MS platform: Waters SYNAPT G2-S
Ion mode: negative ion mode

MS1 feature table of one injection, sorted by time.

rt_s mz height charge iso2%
637 348.069 1.7e2 - -
640 432.854 5.5e2 - -
640 652.781 3.4e2 - -
640 594.756 2.9e2 - -
640 263.959 2.4e2 - -
640 846.706 2.3e2 - -
640 225.955 2.2e2 - -
640 586.796 1.9e2 - -
640 225.000 1.8e2 - -
645 764.759 3.4e2 - -
645 712.745 2.3e2 - -
645 177.903 2.0e2 - -
648 183.012 4.2e2 - -
653 720.781 5.4e2 - -
653 321.212 3.7e2 - -
653 476.838 2.9e2 - -
653 258.916 2.6e2 - -
657 544.824 4.3e2 - -
657 187.098 4.2e2 - -
657 578.782 2.9e2 - -
657 774.790 2.7e2 - -
657 757.820 2.3e2 1 -
657 654.794 2.2e2 - -
657 824.719 2.1e2 - -
657 674.856 1.7e2 - -
657 309.151 1.6e2 - -
660 746.789 3.2e2 - -
660 553.859 2.3e2 - -
660 605.872 1.6e2 - -
665 610.808 2.1e2 - -
665 132.867 2.0e2 - -
665 689.833 2.0e2 - -
665 294.182 1.9e2 - -
665 167.033 1.9e2 - -
668 594.841 5.7e2 - -
668 365.141 3.4e2 - -
668 804.746 3.1e2 - -
668 185.043 1.1e2 - -
673 841.691 2.5e2 - -
673 726.726 2.4e2 - -
673 662.828 2.2e2 - -
673 842.773 2.1e2 - -
673 136.040 1.8e2 - -
676 233.972 2.8e2 - -
676 311.202 1.9e2 - -
681 638.812 4.2e2 - -
681 432.849 4.0e2 - -
681 213.038 3.1e2 - -
681 654.781 2.7e2 - -
681 394.888 2.5e2 - -
681 244.976 2.3e2 - -
685 280.904 6.3e2 - -
685 626.786 4.0e2 - -
685 271.063 3.7e2 - -
685 333.930 3.4e2 - -
685 774.786 2.8e2 - -
685 798.717 2.8e2 - -
685 299.157 2.2e2 - -
685 265.938 2.1e2 - -
685 810.688 1.7e2 - -
685 768.707 1.7e2 - -
688 694.774 5.3e2 - -
688 237.944 4.7e2 - -
688 114.990 2.1e2 - -
693 157.012 5.9e2 - -
693 340.202 4.2e2 - -
693 748.783 3.1e2 - -
693 138.020 3.0e2 - -
693 766.765 1.3e2 - -
693 312.834 9.7e1 - -
696 636.816 1.1e3 1 -
696 239.067 3.8e2 - -
696 736.754 3.4e2 1 -
696 442.896 2.6e2 - -
701 299.147 5.1e2 - -
701 790.764 4.6e2 - -
701 385.940 2.9e2 - -
701 340.206 2.7e2 - -
701 280.898 2.3e2 - -
701 684.737 2.2e2 - -
704 806.729 3.0e2 - -
704 121.029 2.9e2 - -
704 848.765 2.0e2 - -
704 602.775 1.8e2 - -
709 170.944 4.7e2 - -
709 516.818 3.9e2 - -
709 401.915 2.4e2 - -
709 758.815 2.1e2 - -
712 804.745 6.6e2 - -
712 144.046 2.5e2 - -
712 518.816 2.4e2 - -
712 408.850 2.0e2 - -
712 386.936 2.0e2 - -
712 537.885 2.0e2 - -
712 756.725 2.0e2 - -
712 374.817 1.9e2 - -
712 197.963 1.8e2 - -
716 730.816 2.0e2 - -
716 574.778 2.0e2 - -
716 832.788 1.8e2 - -
716 125.929 1.7e2 - -
716 258.915 1.4e2 - -
721 165.041 3.0e2 - -
721 553.858 2.4e2 - -
721 844.750 1.7e2 - -
729 584.793 3.9e2 - -
729 402.907 3.7e2 - -
729 341.003 2.9e2 - -
729 782.743 2.8e2 - -
729 321.211 2.7e2 - -
729 612.808 2.0e2 - -
729 494.824 1.9e2 - -
729 722.785 1.9e2 - -
729 265.938 1.4e2 - -
732 668.770 4.0e2 - -
732 324.890 3.9e2 - -
732 265.950 3.0e2 - -
732 796.702 2.3e2 - -
732 492.813 1.7e2 - -
732 653.792 1.3e2 - -
737 542.822 3.7e2 - -
737 586.805 2.4e2 - -
737 128.035 2.4e2 - -
737 280.896 2.2e2 - -
740 381.230 8.1e2 1 -
740 638.819 3.6e2 - -
740 225.957 2.4e2 - -
740 114.935 2.3e2 - -
740 173.082 1.8e2 - -
740 137.036 1.3e2 - -
744 836.684 2.2e2 - -
744 816.771 2.0e2 - -
744 726.726 1.8e2 - -
749 254.905 5.2e2 - -
749 537.882 2.6e2 - -
749 410.855 2.2e2 - -
749 321.207 2.2e2 - -
749 277.067 2.0e2 - -
749 236.960 1.7e2 - -
749 444.932 1.3e2 - -
752 246.038 4.7e2 - -
752 389.158 4.2e2 - -
752 805.738 2.8e2 - -
752 197.992 2.7e2 - -
752 773.792 2.5e2 - -
752 337.202 1.5e2 - -
757 280.907 7.6e2 - -
757 213.015 5.9e2 - -
757 389.162 4.3e2 - -
757 406.852 4.0e2 - -
757 846.721 3.9e2 - -
757 738.758 2.6e2 - -
757 172.991 1.8e2 - -
757 167.033 1.7e2 - -
757 257.046 1.3e2 - -
760 584.804 6.7e2 - -
760 356.160 3.4e2 - -
760 766.759 2.4e2 - -
760 813.735 1.8e2 - -
760 136.863 1.7e2 - -
760 616.757 1.6e2 - -
765 196.024 5.2e2 - -
765 621.842 3.5e2 - -
765 142.996 2.5e2 - -
765 225.054 2.0e2 - -
765 528.845 2.0e2 - -
765 199.098 1.5e2 - -
765 746.796 1.5e2 - -
768 128.959 5.4e2 - -
768 832.746 3.7e2 - -
768 296.888 2.1e2 - -
768 491.356 2.0e2 - -
768 356.154 1.9e2 - -
768 197.067 1.6e2 - -
768 340.864 1.3e2 - -
772 830.753 3.1e2 - -
772 516.807 2.6e2 - -
772 236.960 2.5e2 - -
772 180.924 1.7e2 - -
777 558.794 2.6e2 - -
777 340.202 1.8e2 - -
777 282.905 1.4e2 - -
780 292.985 4.2e2 - -
780 700.719 1.3e2 - -
785 380.158 5.6e2 - -
785 209.079 3.7e2 - -
785 485.875 2.6e2 - -
785 185.006 2.4e2 - -
788 279.162 1.2e3 - -
788 250.144 3.4e2 - -
788 233.156 2.1e2 - -
788 574.775 1.5e2 - -
793 183.012 9.4e2 - -
793 425.255 9.2e2 - -
793 390.880 7.9e2 - -
793 746.783 6.1e2 - -
793 642.762 5.3e2 - -
793 752.722 4.8e2 - -
793 333.938 4.3e2 - -
793 599.088 4.1e2 - -
